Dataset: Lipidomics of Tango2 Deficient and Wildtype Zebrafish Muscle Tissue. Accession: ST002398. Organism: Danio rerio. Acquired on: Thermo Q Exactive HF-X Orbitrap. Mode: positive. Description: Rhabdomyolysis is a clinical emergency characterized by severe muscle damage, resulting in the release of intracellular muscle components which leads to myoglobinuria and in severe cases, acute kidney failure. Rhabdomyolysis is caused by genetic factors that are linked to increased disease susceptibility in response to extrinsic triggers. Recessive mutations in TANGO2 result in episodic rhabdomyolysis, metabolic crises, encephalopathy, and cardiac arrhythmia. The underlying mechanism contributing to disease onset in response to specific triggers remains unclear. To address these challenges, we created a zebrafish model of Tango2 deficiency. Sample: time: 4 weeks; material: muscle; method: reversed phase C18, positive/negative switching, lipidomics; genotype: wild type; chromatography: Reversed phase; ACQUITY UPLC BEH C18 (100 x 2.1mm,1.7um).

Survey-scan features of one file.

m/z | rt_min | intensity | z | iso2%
808.5495 | 5.70 | 1.6e6 | 1 | -
649.4022 | 5.74 | 1.5e6 | 1 | -
769.5480 | 5.77 | 1.4e6 | 2 | -
665.3971 | 5.82 | 4.3e6 | 1 | -
834.5655 | 5.82 | 3.5e6 | 1 | -
858.3645 | 5.82 | 1.5e6 | 1 | -
846.5655 | 5.84 | 3.5e6 | 1 | -
747.5352 | 5.84 | 2.5e6 | 2 | -
972.5950 | 5.86 | 4.4e6 | 1 | 20
870.5615 | 5.86 | 3.9e6 | 1 | -
725.5213 | 5.86 | 2.5e6 | 2 | -
860.5821 | 5.86 | 2.3e6 | 1 | -
878.5919 | 5.86 | 1.6e6 | 1 | -
1013.3678 | 5.89 | 1.5e6 | 1 | -
992.4381 | 5.91 | 2.2e7 | 1 | 26
447.3815 | 5.91 | 1.6e6 | 1 | -
703.5085 | 5.93 | 2.1e6 | 2 | -
848.5808 | 5.96 | 9.1e6 | 1 | -
856.5499 | 5.96 | 2.9e6 | 1 | -
810.5654 | 5.96 | 2.6e6 | 1 | -
784.5497 | 5.96 | 2.0e6 | 1 | -
633.3712 | 5.96 | 1.5e6 | 1 | -
637.3061 | 5.98 | 3.4e7 | 1 | 8
468.4417 | 5.98 | 3.4e7 | 1 | 5
872.5812 | 5.98 | 2.3e7 | 1 | -
874.5953 | 5.98 | 1.3e7 | 1 | -
581.2430 | 5.98 | 6.8e6 | - | -
703.6286 | 5.98 | 2.8e6 | 1 | -
681.4953 | 5.98 | 2.6e6 | 2 | -
886.5920 | 5.98 | 2.1e6 | 1 | -
836.5813 | 6.01 | 6.8e6 | 1 | -
822.5652 | 6.01 | 3.0e6 | 1 | -
368.3526 | 6.01 | 3.0e6 | 1 | -
311.2947 | 6.01 | 1.7e6 | - | -
828.5771 | 6.01 | 1.5e6 | - | -
310.3106 | 6.03 | 4.5e6 | 1 | -
659.4821 | 6.03 | 2.5e6 | 2 | -
423.3450 | 6.03 | 1.9e6 | 1 | -
854.5925 | 6.06 | 4.6e6 | 1 | 15
932.6015 | 6.06 | 1.9e6 | - | -
